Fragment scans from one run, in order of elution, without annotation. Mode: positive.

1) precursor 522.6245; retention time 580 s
mz 65.8900 intensity 5680, mz 254.2886 intensity 5925, mz 270.3114 intensity 9999, mz 271.3280 intensity 7037, mz 323.2203 intensity 7409, mz 393.3178 intensity 5801, mz 407.8696 intensity 6049, mz 454.8618 intensity 5925, mz 477.7449 intensity 6419, mz 519.4059 intensity 5680

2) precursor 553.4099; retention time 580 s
mz 232.2013 intensity 8827, mz 263.1262 intensity 9999, mz 320.1761 intensity 7845, mz 385.2540 intensity 8234, mz 418.8693 intensity 8234, mz 464.1817 intensity 8234, mz 543.3627 intensity 8234, mz 550.6132 intensity 9611, mz 551.3465 intensity 8431, mz 551.4072 intensity 9611

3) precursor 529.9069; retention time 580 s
mz 258.8174 intensity 9125, mz 278.7827 intensity 9562, mz 297.0978 intensity 9562, mz 349.2041 intensity 9344, mz 395.7485 intensity 9999, mz 465.2045 intensity 9125, mz 499.8452 intensity 9344, mz 521.8560 intensity 9562, mz 522.8729 intensity 9999, mz 527.3642 intensity 8912

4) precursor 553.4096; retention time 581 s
mz 95.0844 intensity 5950, mz 210.1125 intensity 6309, mz 230.2498 intensity 5595, mz 359.2935 intensity 5477, mz 371.1537 intensity 7499, mz 417.8724 intensity 5477, mz 526.2457 intensity 5713, mz 550.6351 intensity 9045, mz 551.3199 intensity 7499, mz 551.3528 intensity 9999

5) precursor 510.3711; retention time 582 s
mz 232.1345 intensity 4435, mz 240.9009 intensity 3870, mz 289.2450 intensity 3952, mz 306.8907 intensity 4677, mz 373.2144 intensity 4514, mz 499.3564 intensity 4435, mz 499.8589 intensity 4353, mz 508.5421 intensity 9355, mz 508.5808 intensity 9999, mz 508.8589 intensity 3709

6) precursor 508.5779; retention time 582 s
mz 210.1125 intensity 8144, mz 226.9495 intensity 7001, mz 305.1709 intensity 6855, mz 318.7928 intensity 6713, mz 371.1729 intensity 7001, mz 438.9954 intensity 7001, mz 444.0294 intensity 7714, mz 491.1863 intensity 6855, mz 491.2701 intensity 7001, mz 508.5716 intensity 9999

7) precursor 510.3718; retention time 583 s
mz 155.0999 intensity 4397, mz 188.1029 intensity 4397, mz 226.9498 intensity 4821, mz 232.1290 intensity 8012, mz 276.1649 intensity 4255, mz 372.1576 intensity 4397, mz 397.2233 intensity 4963, mz 499.8539 intensity 7801, mz 508.5380 intensity 4181, mz 508.5796 intensity 9999

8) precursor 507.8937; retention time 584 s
mz 144.0772 intensity 9243, mz 158.9597 intensity 9999, mz 177.1093 intensity 9624, mz 188.0999 intensity 9999, mz 228.2257 intensity 9243, mz 254.1501 intensity 9433, mz 383.1059 intensity 9433, mz 402.2958 intensity 8302, mz 499.3527 intensity 8302, mz 500.8657 intensity 8492

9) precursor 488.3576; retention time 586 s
mz 169.2050 intensity 9999, mz 178.1172 intensity 8002, mz 184.8939 intensity 7273, mz 189.0512 intensity 7093, mz 336.7611 intensity 8366, mz 351.2123 intensity 7273, mz 361.2356 intensity 9999, mz 452.4136 intensity 8002, mz 455.3344 intensity 9823, mz 485.8615 intensity 9455

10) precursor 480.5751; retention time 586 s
mz 191.0317 intensity 8461, mz 212.2383 intensity 8654, mz 228.2650 intensity 8077, mz 242.2787 intensity 7693, mz 329.2376 intensity 8077, mz 343.1447 intensity 9999, mz 366.0812 intensity 7116, mz 388.3390 intensity 9038, mz 438.1839 intensity 7501, mz 439.2258 intensity 7308

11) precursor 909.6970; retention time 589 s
mz 158.9671 intensity 2452, mz 226.9531 intensity 9999, mz 252.8724 intensity 1896, mz 359.3011 intensity 1821, mz 362.9217 intensity 1784, mz 553.2643 intensity 1821, mz 634.8754 intensity 2564, mz 702.8674 intensity 2379, mz 770.8558 intensity 1747, mz 807.1879 intensity 2081

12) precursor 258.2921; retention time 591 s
mz 116.9724 intensity 2058, mz 128.1536 intensity 2646, mz 176.0592 intensity 2821, mz 188.9823 intensity 2294, mz 190.8992 intensity 2646, mz 207.1679 intensity 1881, mz 210.1182 intensity 2058, mz 218.1484 intensity 3293, mz 244.2704 intensity 2586, mz 256.2679 intensity 9999

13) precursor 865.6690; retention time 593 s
mz 158.9620 intensity 5129, mz 226.9531 intensity 9999, mz 313.1830 intensity 4360, mz 376.3161 intensity 3934, mz 442.8796 intensity 4531, mz 467.7687 intensity 4102, mz 552.7449 intensity 4874, mz 602.8593 intensity 4786, mz 605.4221 intensity 4189, mz 660.8141 intensity 6498

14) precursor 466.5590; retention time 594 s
mz 92.0127 intensity 5945, mz 158.9643 intensity 9999, mz 242.2826 intensity 5188, mz 329.2475 intensity 5945, mz 330.9102 intensity 5061, mz 350.8270 intensity 5316, mz 352.7976 intensity 5692, mz 451.3629 intensity 5569, mz 463.7833 intensity 6074, mz 464.0871 intensity 5316

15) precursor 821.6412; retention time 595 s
mz 226.9521 intensity 9999, mz 238.9074 intensity 2000, mz 306.8831 intensity 1915, mz 396.3185 intensity 1957, mz 430.9075 intensity 1787, mz 494.5650 intensity 1787, mz 523.5963 intensity 1915, mz 602.8828 intensity 1915, mz 620.5501 intensity 1787, mz 738.7486 intensity 2212

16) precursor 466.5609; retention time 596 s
mz 180.0170 intensity 7937, mz 226.9478 intensity 9999, mz 265.0833 intensity 6468, mz 330.9054 intensity 6616, mz 349.8909 intensity 7205, mz 444.1237 intensity 7352, mz 462.7790 intensity 7937, mz 463.7812 intensity 7205, mz 464.2784 intensity 6616, mz 464.3832 intensity 6910

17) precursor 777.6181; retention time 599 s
mz 228.9728 intensity 7454, mz 243.9361 intensity 7636, mz 301.1706 intensity 7636, mz 320.8793 intensity 7819, mz 321.8745 intensity 8361, mz 410.4791 intensity 8178, mz 495.2881 intensity 8002, mz 578.8465 intensity 8002, mz 760.7772 intensity 8361, mz 774.8867 intensity 9999

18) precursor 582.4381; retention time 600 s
mz 108.0829 intensity 6563, mz 184.8950 intensity 6563, mz 263.8533 intensity 6876, mz 362.9194 intensity 9530, mz 430.9337 intensity 7189, mz 444.8692 intensity 6876, mz 525.2751 intensity 7033, mz 535.2916 intensity 9999, mz 552.3251 intensity 9373, mz 555.9365 intensity 8904

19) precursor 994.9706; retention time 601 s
mz 158.9625 intensity 724, mz 216.9293 intensity 520, mz 226.9479 intensity 847, mz 320.8654 intensity 673, mz 419.2010 intensity 561, mz 430.9145 intensity 724, mz 491.0730 intensity 561, mz 522.5963 intensity 9999, mz 523.5991 intensity 3122, mz 524.6075 intensity 622

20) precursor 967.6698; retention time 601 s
mz 190.0468 intensity 780, mz 226.9542 intensity 1501, mz 270.2493 intensity 579, mz 468.5321 intensity 591, mz 494.5639 intensity 5107, mz 495.2998 intensity 9999, mz 495.5685 intensity 3415, mz 496.3027 intensity 603, mz 497.3058 intensity 555, mz 694.8476 intensity 591

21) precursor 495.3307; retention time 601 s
mz 158.9646 intensity 2013, mz 226.9519 intensity 9999, mz 242.2842 intensity 3281, mz 270.3142 intensity 1702, mz 294.9409 intensity 1610, mz 305.1372 intensity 1671, mz 362.9268 intensity 2786, mz 373.2160 intensity 2013, mz 434.2354 intensity 1702, mz 492.5456 intensity 2911

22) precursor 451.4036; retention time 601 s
mz 144.0830 intensity 4648, mz 184.8865 intensity 5455, mz 224.2430 intensity 4648, mz 261.0194 intensity 4244, mz 279.1696 intensity 4343, mz 363.1366 intensity 4546, mz 384.0999 intensity 4950, mz 413.2705 intensity 9999, mz 414.2609 intensity 4041, mz 449.2996 intensity 4648

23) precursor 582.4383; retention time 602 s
mz 108.0806 intensity 5627, mz 158.9675 intensity 5338, mz 214.1420 intensity 4366, mz 226.9522 intensity 9999, mz 272.2971 intensity 5047, mz 289.2393 intensity 5047, mz 378.9026 intensity 4175, mz 393.1374 intensity 5627, mz 442.8669 intensity 3883, mz 517.1523 intensity 4077

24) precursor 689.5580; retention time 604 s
mz 158.9633 intensity 9999, mz 173.0924 intensity 6347, mz 200.9545 intensity 6503, mz 294.9493 intensity 6186, mz 382.8377 intensity 6503, mz 400.8050 intensity 6503, mz 430.9164 intensity 6186, mz 523.5886 intensity 6503, mz 589.7889 intensity 6503, mz 654.8374 intensity 6503

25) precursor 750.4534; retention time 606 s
mz 158.9618 intensity 500, mz 226.9494 intensity 559, mz 637.3121 intensity 529, mz 693.3484 intensity 609, mz 695.3445 intensity 640, mz 709.3788 intensity 9999, mz 710.3856 intensity 4914, mz 711.3765 intensity 3276, mz 712.3823 intensity 2688, mz 746.8503 intensity 629

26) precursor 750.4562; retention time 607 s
mz 158.9613 intensity 963, mz 226.9521 intensity 555, mz 320.8751 intensity 565, mz 492.1965 intensity 524, mz 709.3798 intensity 9999, mz 710.3817 intensity 5048, mz 711.3780 intensity 4450, mz 712.3807 intensity 2492, mz 713.3871 intensity 1288, mz 746.8396 intensity 1162

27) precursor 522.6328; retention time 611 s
mz 184.8939 intensity 9999, mz 270.3151 intensity 6999, mz 304.2039 intensity 5999, mz 320.8613 intensity 7696, mz 321.8660 intensity 8600, mz 388.8466 intensity 7999, mz 419.1031 intensity 6100, mz 481.2826 intensity 6600, mz 519.3763 intensity 6197, mz 520.5015 intensity 6600

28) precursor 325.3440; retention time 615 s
mz 178.8923 intensity 513, mz 186.9002 intensity 679, mz 215.8932 intensity 749, mz 221.8513 intensity 624, mz 259.1170 intensity 555, mz 281.8760 intensity 527, mz 284.2933 intensity 9999, mz 285.2970 intensity 2232, mz 286.3033 intensity 1193, mz 323.1608 intensity 638

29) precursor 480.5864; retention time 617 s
mz 171.1925 intensity 5821, mz 226.9509 intensity 8477, mz 237.0979 intensity 6073, mz 242.2917 intensity 6073, mz 255.2840 intensity 5695, mz 256.2961 intensity 9999, mz 296.1667 intensity 5947, mz 320.8751 intensity 6330, mz 461.2706 intensity 7721, mz 465.2364 intensity 5695

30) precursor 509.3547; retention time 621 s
mz 215.0540 intensity 3333, mz 226.9541 intensity 4038, mz 234.0310 intensity 2755, mz 256.2538 intensity 2628, mz 256.3080 intensity 3269, mz 270.3068 intensity 2755, mz 371.1628 intensity 4230, mz 492.5527 intensity 9999, mz 506.3858 intensity 2822, mz 507.0128 intensity 3269

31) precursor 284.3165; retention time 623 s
mz 105.9732 intensity 8071, mz 133.0854 intensity 9999, mz 206.7553 intensity 8596, mz 217.1162 intensity 8419, mz 219.0291 intensity 8242, mz 221.9364 intensity 8071, mz 243.8828 intensity 8242, mz 257.3158 intensity 8242, mz 261.8972 intensity 9822, mz 265.2503 intensity 9822

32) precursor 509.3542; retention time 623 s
mz 120.9827 intensity 5452, mz 181.0833 intensity 5910, mz 184.8946 intensity 5112, mz 190.8730 intensity 5228, mz 277.1444 intensity 6134, mz 371.1546 intensity 6363, mz 407.3304 intensity 6363, mz 504.2704 intensity 6022, mz 506.5616 intensity 9999, mz 507.5627 intensity 6363

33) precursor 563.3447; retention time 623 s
mz 158.9642 intensity 2869, mz 226.9522 intensity 9999, mz 430.9096 intensity 3715, mz 447.2128 intensity 4017, mz 448.2198 intensity 2598, mz 517.2618 intensity 2025, mz 535.2664 intensity 5107, mz 536.2651 intensity 2175, mz 536.2967 intensity 5014, mz 560.3697 intensity 1903

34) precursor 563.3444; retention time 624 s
mz 158.9657 intensity 9999, mz 226.9522 intensity 8420, mz 294.9368 intensity 3520, mz 362.9253 intensity 7144, mz 430.9145 intensity 3978, mz 433.2043 intensity 3572, mz 447.2219 intensity 5406, mz 461.2424 intensity 4693, mz 535.2766 intensity 4795, mz 536.3078 intensity 3572

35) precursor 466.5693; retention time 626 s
mz 135.9889 intensity 5402, mz 158.9629 intensity 9999, mz 173.0193 intensity 4828, mz 214.2439 intensity 5285, mz 242.2821 intensity 4828, mz 284.8193 intensity 4941, mz 358.3095 intensity 4597, mz 362.9231 intensity 7126, mz 424.3147 intensity 5402, mz 465.0641 intensity 4366

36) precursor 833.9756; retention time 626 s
mz 158.9652 intensity 915, mz 226.9525 intensity 3764, mz 354.8077 intensity 663, mz 362.9250 intensity 1625, mz 430.9081 intensity 1053, mz 494.5641 intensity 9999, mz 495.5689 intensity 4062, mz 496.5621 intensity 778, mz 566.8842 intensity 641, mz 702.8580 intensity 904

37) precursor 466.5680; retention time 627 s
mz 131.9610 intensity 6885, mz 155.0891 intensity 7213, mz 239.1459 intensity 6557, mz 349.2567 intensity 7377, mz 408.2394 intensity 7213, mz 409.2209 intensity 7049, mz 414.1950 intensity 8358, mz 427.3990 intensity 7541, mz 449.2811 intensity 7377, mz 463.2841 intensity 9999

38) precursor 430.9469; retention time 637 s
mz 158.9622 intensity 1887, mz 184.8786 intensity 956, mz 191.8807 intensity 693, mz 226.9514 intensity 9999, mz 320.8626 intensity 932, mz 336.0086 intensity 573, mz 428.2283 intensity 621, mz 428.3131 intensity 573, mz 429.3194 intensity 1422, mz 429.3694 intensity 597

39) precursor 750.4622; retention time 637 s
mz 226.9519 intensity 1828, mz 362.9253 intensity 945, mz 430.9218 intensity 833, mz 592.8192 intensity 784, mz 709.3812 intensity 9999, mz 710.3831 intensity 3593, mz 711.3745 intensity 3022, mz 712.3877 intensity 2649, mz 713.3904 intensity 1144, mz 747.8514 intensity 858

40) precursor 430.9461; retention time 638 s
mz 93.0406 intensity 380, mz 158.9642 intensity 1117, mz 177.9854 intensity 372, mz 184.8853 intensity 627, mz 226.9501 intensity 9999, mz 227.9484 intensity 591, mz 228.9535 intensity 598, mz 362.9218 intensity 467, mz 429.2021 intensity 387, mz 429.3188 intensity 774

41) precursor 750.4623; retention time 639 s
mz 226.9500 intensity 2303, mz 415.7834 intensity 929, mz 494.5655 intensity 995, mz 693.3547 intensity 1217, mz 709.3771 intensity 9999, mz 710.3885 intensity 3586, mz 711.3809 intensity 3310, mz 712.3862 intensity 1675, mz 713.3876 intensity 1439, mz 747.8488 intensity 1008

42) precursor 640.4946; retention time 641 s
mz 173.1569 intensity 5498, mz 226.9564 intensity 9999, mz 259.1293 intensity 6750, mz 283.2870 intensity 5749, mz 294.8668 intensity 5749, mz 301.2114 intensity 6498, mz 397.8453 intensity 6498, mz 436.8793 intensity 6750, mz 611.4371 intensity 6373, mz 620.8851 intensity 6000

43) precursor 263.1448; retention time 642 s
mz 129.0084 intensity 644, mz 173.0875 intensity 692, mz 180.9901 intensity 547, mz 235.1074 intensity 724, mz 241.8365 intensity 596, mz 243.0573 intensity 596, mz 248.1338 intensity 901, mz 252.8703 intensity 564, mz 261.1305 intensity 9999

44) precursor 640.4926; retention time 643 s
mz 214.1625 intensity 6668, mz 227.9681 intensity 6668, mz 346.7917 intensity 6281, mz 371.1612 intensity 9999, mz 430.9162 intensity 7309, mz 507.1335 intensity 9999, mz 508.1482 intensity 9231, mz 573.3367 intensity 6922, mz 637.9839 intensity 6281, mz 638.4750 intensity 6795

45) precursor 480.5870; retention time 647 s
mz 73.9530 intensity 5134, mz 107.9690 intensity 6713, mz 117.9571 intensity 5529, mz 226.9543 intensity 7237, mz 228.2717 intensity 9215, mz 242.2810 intensity 9999, mz 339.8073 intensity 5789, mz 343.1202 intensity 5264, mz 450.2575 intensity 5134, mz 477.3936 intensity 5659

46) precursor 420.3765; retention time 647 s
mz 114.0886 intensity 9461, mz 216.9221 intensity 8032, mz 218.9135 intensity 8032, mz 226.9646 intensity 8213, mz 231.1203 intensity 7499, mz 239.1230 intensity 7856, mz 312.1052 intensity 9999, mz 350.2334 intensity 8571, mz 361.3199 intensity 8213, mz 404.2626 intensity 8213

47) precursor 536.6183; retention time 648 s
mz 272.7882 intensity 2928, mz 284.2957 intensity 9999, mz 310.9042 intensity 2928, mz 402.8036 intensity 4197, mz 402.9514 intensity 2762, mz 469.2940 intensity 2817, mz 471.7910 intensity 2817, mz 489.8014 intensity 3039, mz 521.5484 intensity 2817, mz 534.2455 intensity 3702

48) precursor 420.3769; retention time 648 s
mz 122.0553 intensity 7690, mz 149.0211 intensity 9999, mz 200.8526 intensity 7950, mz 216.9245 intensity 7950, mz 218.9336 intensity 6666, mz 226.9518 intensity 6666, mz 285.9719 intensity 6540, mz 360.3233 intensity 9999, mz 362.0362 intensity 6280, mz 417.2014 intensity 6666

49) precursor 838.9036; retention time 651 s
mz 158.9650 intensity 1056, mz 226.9505 intensity 9999, mz 294.9391 intensity 914, mz 362.9280 intensity 1305, mz 430.9109 intensity 2384, mz 494.5572 intensity 1008, mz 498.9029 intensity 1376, mz 566.8924 intensity 2431, mz 702.8689 intensity 1684, mz 770.8714 intensity 1233

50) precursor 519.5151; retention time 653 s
mz 226.9508 intensity 2521, mz 249.0708 intensity 2565, mz 270.3148 intensity 9999, mz 320.8580 intensity 3174, mz 488.3234 intensity 3695, mz 516.3568 intensity 2478, mz 516.5370 intensity 3391, mz 517.3654 intensity 3825, mz 517.4567 intensity 4432, mz 517.5432 intensity 3217

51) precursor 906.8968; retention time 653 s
mz 158.9652 intensity 3144, mz 226.9507 intensity 9999, mz 294.9305 intensity 1484, mz 362.9276 intensity 1933, mz 430.9180 intensity 2129, mz 494.5695 intensity 1348, mz 498.9018 intensity 2480, mz 566.8876 intensity 1172, mz 702.8589 intensity 3691, mz 770.8464 intensity 2519

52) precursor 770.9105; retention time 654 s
mz 158.9632 intensity 3061, mz 226.9516 intensity 9999, mz 227.9487 intensity 2357, mz 228.9507 intensity 1938, mz 362.9250 intensity 9096, mz 430.9150 intensity 6035, mz 494.5715 intensity 1608, mz 498.9026 intensity 7446, mz 566.8886 intensity 3942, mz 634.8732 intensity 2578

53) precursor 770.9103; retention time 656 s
mz 158.9631 intensity 2186, mz 226.9512 intensity 9999, mz 227.9535 intensity 857, mz 294.9380 intensity 812, mz 297.9666 intensity 738, mz 362.9219 intensity 2157, mz 430.9140 intensity 2274, mz 498.9024 intensity 2304, mz 566.8876 intensity 4519, mz 634.8780 intensity 1196

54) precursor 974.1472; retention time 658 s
mz 158.9604 intensity 865, mz 226.9511 intensity 3513, mz 294.9354 intensity 917, mz 362.9315 intensity 1517, mz 430.9117 intensity 1578, mz 494.5659 intensity 9999, mz 495.5672 intensity 3330, mz 566.8948 intensity 917, mz 702.8613 intensity 1365, mz 770.8390 intensity 1069

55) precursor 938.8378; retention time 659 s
mz 226.9521 intensity 9999, mz 294.9374 intensity 1221, mz 362.9259 intensity 1947, mz 430.9189 intensity 1775, mz 469.9334 intensity 1164, mz 498.9064 intensity 1660, mz 522.6011 intensity 1393, mz 537.2360 intensity 1145, mz 634.8835 intensity 2137, mz 855.7900 intensity 1069

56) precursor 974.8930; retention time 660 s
mz 226.9486 intensity 2541, mz 362.9269 intensity 1827, mz 430.9174 intensity 3352, mz 494.5657 intensity 9999, mz 495.5669 intensity 5532, mz 496.5722 intensity 754, mz 498.9047 intensity 1286, mz 566.8935 intensity 631, mz 702.8668 intensity 959, mz 838.8394 intensity 557

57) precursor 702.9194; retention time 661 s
mz 158.9629 intensity 3320, mz 226.9495 intensity 9999, mz 227.9556 intensity 1527, mz 362.9276 intensity 3779, mz 430.9132 intensity 8070, mz 431.9265 intensity 1488, mz 498.9034 intensity 1450, mz 566.8810 intensity 2137, mz 669.4479 intensity 2004, mz 700.5999 intensity 1488

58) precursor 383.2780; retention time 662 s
mz 236.0958 intensity 620, mz 245.1309 intensity 1230, mz 273.1608 intensity 1188, mz 274.1770 intensity 631, mz 315.2119 intensity 3364, mz 317.2144 intensity 778, mz 342.2219 intensity 9999, mz 343.2235 intensity 2334, mz 344.2196 intensity 6044, mz 345.2264 intensity 1009

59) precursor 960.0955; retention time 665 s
mz 226.9523 intensity 2646, mz 294.9354 intensity 1012, mz 362.9304 intensity 1265, mz 430.9147 intensity 1304, mz 480.5134 intensity 9999, mz 481.5151 intensity 5449, mz 494.5809 intensity 1225, mz 523.6051 intensity 1517, mz 774.8596 intensity 1031, mz 893.7490 intensity 1050

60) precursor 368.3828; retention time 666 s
mz 225.0167 intensity 949, mz 253.7486 intensity 983, mz 282.3159 intensity 9999, mz 283.3192 intensity 1783, mz 293.0426 intensity 1033, mz 308.3260 intensity 1416, mz 309.3370 intensity 1083, mz 312.3253 intensity 883, mz 326.3425 intensity 5715, mz 327.3414 intensity 983

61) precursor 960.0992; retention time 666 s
mz 158.9676 intensity 989, mz 216.9244 intensity 1080, mz 226.9487 intensity 2270, mz 362.9268 intensity 1172, mz 430.9153 intensity 1391, mz 480.5150 intensity 9999, mz 481.5163 intensity 5000, mz 482.5156 intensity 1227, mz 483.5226 intensity 1099, mz 749.8239 intensity 989

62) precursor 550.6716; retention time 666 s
mz 166.0876 intensity 331, mz 200.9642 intensity 337, mz 307.1082 intensity 521, mz 385.1595 intensity 533, mz 441.2160 intensity 2219, mz 497.2786 intensity 9999, mz 498.2816 intensity 2556, mz 518.3635 intensity 392, mz 547.2831 intensity 399, mz 548.5806 intensity 442

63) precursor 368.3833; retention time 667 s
mz 161.8529 intensity 930, mz 181.0847 intensity 747, mz 272.0220 intensity 808, mz 282.3167 intensity 9999, mz 283.3147 intensity 1372, mz 284.2983 intensity 1006, mz 301.1720 intensity 900, mz 326.3406 intensity 5655, mz 326.3954 intensity 991, mz 366.1609 intensity 778

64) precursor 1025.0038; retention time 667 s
mz 132.9858 intensity 970, mz 226.9518 intensity 3574, mz 362.9348 intensity 1463, mz 378.8916 intensity 970, mz 430.9132 intensity 1197, mz 455.9314 intensity 989, mz 494.5649 intensity 9999, mz 495.5712 intensity 5986, mz 496.5670 intensity 1160, mz 838.8320 intensity 1445

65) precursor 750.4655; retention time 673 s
mz 158.9632 intensity 2583, mz 226.9512 intensity 2802, mz 311.9397 intensity 1192, mz 362.9202 intensity 1214, mz 709.3811 intensity 9999, mz 710.3782 intensity 4702, mz 711.3779 intensity 2715, mz 746.8453 intensity 2097, mz 747.8500 intensity 1744, mz 748.8452 intensity 1434

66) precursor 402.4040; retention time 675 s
mz 106.0777 intensity 3235, mz 117.8970 intensity 3750, mz 132.0836 intensity 3969, mz 133.0858 intensity 3454, mz 150.0428 intensity 3161, mz 150.0926 intensity 9999, mz 151.0906 intensity 3088, mz 268.9575 intensity 3528, mz 317.8128 intensity 4853, mz 400.3092 intensity 3381

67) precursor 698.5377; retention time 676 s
mz 158.9629 intensity 2746, mz 226.9501 intensity 9999, mz 294.9335 intensity 1952, mz 323.7752 intensity 933, mz 362.9310 intensity 3125, mz 430.9113 intensity 3108, mz 498.9012 intensity 1070, mz 566.8891 intensity 3989, mz 634.8731 intensity 1554, mz 695.4922 intensity 1001

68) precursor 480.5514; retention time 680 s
mz 223.1029 intensity 4754, mz 226.2495 intensity 4345, mz 228.0278 intensity 3772, mz 228.2307 intensity 9999, mz 256.2625 intensity 3690, mz 285.2893 intensity 4017, mz 341.3617 intensity 3608, mz 343.1360 intensity 4181, mz 441.7454 intensity 3772, mz 478.9877 intensity 3690

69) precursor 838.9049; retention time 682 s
mz 158.9637 intensity 1167, mz 226.9512 intensity 9999, mz 362.9288 intensity 1905, mz 430.9147 intensity 4314, mz 494.5677 intensity 1034, mz 498.8987 intensity 1433, mz 566.8896 intensity 4904, mz 568.8979 intensity 975, mz 634.8829 intensity 2895, mz 702.8616 intensity 4431

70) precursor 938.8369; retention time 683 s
mz 158.9595 intensity 1351, mz 187.1657 intensity 906, mz 226.9493 intensity 9999, mz 294.9427 intensity 1167, mz 362.9279 intensity 2534, mz 430.9102 intensity 2442, mz 566.8799 intensity 1659, mz 702.8596 intensity 860, mz 758.3724 intensity 983, mz 770.8395 intensity 1367

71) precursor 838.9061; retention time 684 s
mz 158.9625 intensity 3623, mz 226.9514 intensity 9999, mz 294.9408 intensity 998, mz 362.9263 intensity 1695, mz 430.9156 intensity 3181, mz 498.9006 intensity 1695, mz 566.8859 intensity 4216, mz 634.8765 intensity 2868, mz 702.8632 intensity 3298, mz 770.8603 intensity 1011

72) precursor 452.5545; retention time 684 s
mz 137.0928 intensity 7773, mz 200.2322 intensity 9999, mz 226.9498 intensity 8515, mz 261.9996 intensity 7402, mz 383.1774 intensity 7773, mz 385.1835 intensity 7402, mz 407.7993 intensity 7402, mz 409.4162 intensity 9628, mz 416.2650 intensity 7216, mz 449.2747 intensity 7216

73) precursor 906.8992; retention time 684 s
mz 226.9522 intensity 9999, mz 294.9358 intensity 897, mz 362.9299 intensity 2173, mz 363.9271 intensity 927, mz 430.9193 intensity 1155, mz 494.5656 intensity 987, mz 498.9045 intensity 1155, mz 634.8749 intensity 1656, mz 702.8672 intensity 1367, mz 770.8423 intensity 3510

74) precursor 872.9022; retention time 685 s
mz 158.9641 intensity 1899, mz 226.9512 intensity 9999, mz 362.9247 intensity 2629, mz 430.9152 intensity 2442, mz 494.5597 intensity 3152, mz 566.8908 intensity 1545, mz 634.8757 intensity 2422, mz 762.3120 intensity 1106, mz 869.5654 intensity 1106, mz 870.6670 intensity 1211

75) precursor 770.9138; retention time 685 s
mz 158.9633 intensity 4397, mz 226.9498 intensity 9999, mz 235.1275 intensity 1620, mz 362.9254 intensity 6679, mz 430.9143 intensity 5092, mz 498.8993 intensity 4016, mz 499.9008 intensity 1504, mz 566.8890 intensity 4445, mz 567.8987 intensity 1686, mz 634.8752 intensity 3108

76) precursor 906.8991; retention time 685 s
mz 158.9637 intensity 2037, mz 226.9509 intensity 9999, mz 362.9250 intensity 3149, mz 430.9164 intensity 1959, mz 498.9019 intensity 1191, mz 522.6050 intensity 1269, mz 566.8960 intensity 1629, mz 634.8826 intensity 1943, mz 702.8622 intensity 2241, mz 770.8488 intensity 3337

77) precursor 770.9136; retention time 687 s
mz 158.9628 intensity 5356, mz 226.9505 intensity 9999, mz 294.9349 intensity 1795, mz 362.9266 intensity 3921, mz 430.9115 intensity 6362, mz 432.9116 intensity 992, mz 498.8999 intensity 6723, mz 566.8873 intensity 3825, mz 567.8974 intensity 1134, mz 634.8823 intensity 1953

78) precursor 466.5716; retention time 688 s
mz 158.9677 intensity 3483, mz 226.9493 intensity 9999, mz 227.9544 intensity 3853, mz 242.2767 intensity 3927, mz 265.9700 intensity 4150, mz 296.3287 intensity 3780, mz 352.8072 intensity 4224, mz 463.3049 intensity 3111, mz 464.5118 intensity 8224, mz 464.7220 intensity 4444

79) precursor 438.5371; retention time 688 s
mz 186.2206 intensity 7791, mz 188.9907 intensity 4883, mz 189.1083 intensity 6047, mz 214.2483 intensity 5116, mz 242.2928 intensity 5232, mz 301.1849 intensity 5116, mz 318.7375 intensity 5000, mz 372.1557 intensity 9999, mz 393.0623 intensity 5580, mz 435.2969 intensity 5232

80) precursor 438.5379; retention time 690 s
mz 121.0627 intensity 4789, mz 146.9480 intensity 4789, mz 162.0349 intensity 4684, mz 224.2319 intensity 5206, mz 302.1794 intensity 5728, mz 325.1487 intensity 5101, mz 338.3693 intensity 4789, mz 370.8930 intensity 4583, mz 371.1620 intensity 9999, mz 371.1920 intensity 4789

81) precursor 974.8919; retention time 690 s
mz 226.9511 intensity 9999, mz 294.9392 intensity 1235, mz 362.9235 intensity 3459, mz 430.9153 intensity 1686, mz 494.5650 intensity 1991, mz 495.5670 intensity 1410, mz 498.8944 intensity 1119, mz 566.8794 intensity 1265, mz 634.8751 intensity 1700, mz 702.8583 intensity 1686

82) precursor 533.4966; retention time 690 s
mz 158.9632 intensity 2538, mz 226.9498 intensity 9999, mz 227.9518 intensity 2089, mz 352.3540 intensity 2179, mz 398.3677 intensity 2388, mz 493.4314 intensity 1582, mz 497.3287 intensity 1881, mz 530.5236 intensity 3074, mz 531.3856 intensity 1881, mz 531.5201 intensity 2059

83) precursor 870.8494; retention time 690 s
mz 158.9641 intensity 1691, mz 226.9494 intensity 9999, mz 362.9237 intensity 2342, mz 430.9120 intensity 2771, mz 498.9005 intensity 1487, mz 498.9091 intensity 1487, mz 566.8783 intensity 2118, mz 634.8748 intensity 1487, mz 702.8590 intensity 1059, mz 868.5522 intensity 1161

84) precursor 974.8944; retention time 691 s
mz 158.9634 intensity 1172, mz 226.9504 intensity 9999, mz 294.9408 intensity 972, mz 362.9247 intensity 2795, mz 430.9103 intensity 1611, mz 494.5637 intensity 1691, mz 566.8897 intensity 2502, mz 702.8586 intensity 3542, mz 770.8494 intensity 1758, mz 838.8367 intensity 1717

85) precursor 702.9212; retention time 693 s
mz 158.9617 intensity 3881, mz 226.9514 intensity 9999, mz 362.9279 intensity 1957, mz 430.9140 intensity 8637, mz 431.9189 intensity 967, mz 498.9068 intensity 1777, mz 566.8878 intensity 990, mz 698.9888 intensity 1698, mz 699.4900 intensity 2846, mz 699.9887 intensity 990

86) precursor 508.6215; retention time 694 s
mz 226.9505 intensity 6782, mz 254.2839 intensity 9999, mz 306.8931 intensity 5830, mz 371.1578 intensity 7738, mz 373.9206 intensity 7139, mz 439.1547 intensity 9526, mz 465.5172 intensity 5714, mz 477.2982 intensity 6188, mz 506.5268 intensity 7381, mz 506.5560 intensity 9405

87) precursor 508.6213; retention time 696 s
mz 158.9604 intensity 2717, mz 226.9522 intensity 9999, mz 253.2774 intensity 2513, mz 270.3062 intensity 2976, mz 347.7468 intensity 2615, mz 371.1650 intensity 5281, mz 439.1482 intensity 4206, mz 465.3069 intensity 2871, mz 489.8208 intensity 2563, mz 506.5604 intensity 3128

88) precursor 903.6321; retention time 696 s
mz 226.9520 intensity 9999, mz 294.9399 intensity 1227, mz 362.9269 intensity 1944, mz 430.9115 intensity 1162, mz 503.2377 intensity 1423, mz 538.2615 intensity 1240, mz 625.2665 intensity 1515, mz 634.8819 intensity 1318, mz 702.8661 intensity 1201, mz 770.8539 intensity 1527

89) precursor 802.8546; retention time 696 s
mz 158.9637 intensity 2380, mz 216.9267 intensity 1199, mz 226.9517 intensity 9999, mz 362.9331 intensity 3933, mz 430.9104 intensity 4004, mz 498.8981 intensity 1605, mz 499.9029 intensity 1058, mz 580.8339 intensity 987, mz 634.8653 intensity 1023, mz 636.8832 intensity 1446

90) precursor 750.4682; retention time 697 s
mz 226.9534 intensity 1770, mz 634.8630 intensity 1009, mz 693.3508 intensity 1583, mz 709.3777 intensity 9999, mz 709.4580 intensity 1444, mz 710.3806 intensity 3183, mz 711.3779 intensity 5590, mz 712.3761 intensity 1289, mz 746.8389 intensity 1848, mz 748.8502 intensity 1925

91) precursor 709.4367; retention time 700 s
mz 158.9617 intensity 4626, mz 226.9514 intensity 9999, mz 362.9253 intensity 4472, mz 404.9135 intensity 4123, mz 430.9130 intensity 6074, mz 643.1128 intensity 2588, mz 663.4542 intensity 4494, mz 705.4634 intensity 4277, mz 706.4774 intensity 3156, mz 707.4781 intensity 2522

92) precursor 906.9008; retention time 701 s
mz 158.9629 intensity 2400, mz 226.9505 intensity 9999, mz 362.9279 intensity 4399, mz 430.9151 intensity 2614, mz 539.2550 intensity 2062, mz 634.8741 intensity 2522, mz 702.8659 intensity 2446, mz 770.8559 intensity 3230, mz 903.5637 intensity 5156, mz 904.5613 intensity 3645

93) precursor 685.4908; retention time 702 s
mz 158.9641 intensity 9999, mz 242.9290 intensity 5716, mz 266.2910 intensity 5387, mz 412.8618 intensity 5276, mz 413.3229 intensity 5387, mz 418.0373 intensity 5716, mz 444.7397 intensity 7252, mz 646.3850 intensity 5276, mz 681.3474 intensity 6157, mz 683.4302 intensity 8134

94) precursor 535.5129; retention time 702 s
mz 173.1260 intensity 7043, mz 230.9286 intensity 9999, mz 284.3025 intensity 7043, mz 398.3517 intensity 8167, mz 430.9106 intensity 7322, mz 447.3157 intensity 8167, mz 447.7156 intensity 7185, mz 492.5531 intensity 8592, mz 532.8759 intensity 7322, mz 533.8273 intensity 7185

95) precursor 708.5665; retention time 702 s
mz 226.9493 intensity 2095, mz 439.1965 intensity 1842, mz 494.5533 intensity 1213, mz 495.2660 intensity 9999, mz 496.2729 intensity 3574, mz 551.3250 intensity 1921, mz 552.3256 intensity 1385, mz 663.4578 intensity 4455, mz 664.4565 intensity 2851, mz 706.4672 intensity 1481

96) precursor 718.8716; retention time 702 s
mz 158.9663 intensity 8442, mz 226.9478 intensity 7890, mz 362.9227 intensity 7332, mz 384.2104 intensity 7443, mz 430.9243 intensity 5888, mz 446.8921 intensity 6333, mz 447.9048 intensity 9999, mz 466.5384 intensity 7111, mz 514.8649 intensity 7890, mz 642.9249 intensity 6333

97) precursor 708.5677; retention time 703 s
mz 439.2013 intensity 3049, mz 440.2036 intensity 1112, mz 495.2666 intensity 9999, mz 496.2683 intensity 1391, mz 551.3305 intensity 5356, mz 552.3304 intensity 1991, mz 607.3903 intensity 2488, mz 608.3934 intensity 886, mz 663.4514 intensity 3786, mz 664.4524 intensity 2790

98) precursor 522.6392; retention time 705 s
mz 158.9627 intensity 9765, mz 216.9231 intensity 4723, mz 270.3159 intensity 5588, mz 284.3093 intensity 5510, mz 320.8600 intensity 5588, mz 321.8646 intensity 5984, mz 391.8212 intensity 4171, mz 457.8423 intensity 5984, mz 519.4735 intensity 5749, mz 520.5864 intensity 9999

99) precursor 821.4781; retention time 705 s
mz 157.0867 intensity 644, mz 158.9611 intensity 851, mz 161.1081 intensity 1178, mz 164.1600 intensity 790, mz 226.9527 intensity 1045, mz 492.7972 intensity 717, mz 685.4351 intensity 9999, mz 686.4374 intensity 3913, mz 687.4305 intensity 1069, mz 688.4698 intensity 875

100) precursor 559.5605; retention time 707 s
mz 98.0225 intensity 3949, mz 139.0521 intensity 4913, mz 226.9520 intensity 9999, mz 232.1864 intensity 4211, mz 352.9012 intensity 4035, mz 357.1509 intensity 6143, mz 371.0717 intensity 5526, mz 371.1596 intensity 3949, mz 425.1291 intensity 4035, mz 430.9212 intensity 5265

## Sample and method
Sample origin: Cyanobacteria
Mass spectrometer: maXis
Preparation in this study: Cyanobacterial extracts fractionated in 96-well plates, analyzed by LC-ESI-qToF MS/MS on a maXis instrument.
Method: LC-ESI-qToF MS/MS, maXis
Title: Cyanobacteria
Repository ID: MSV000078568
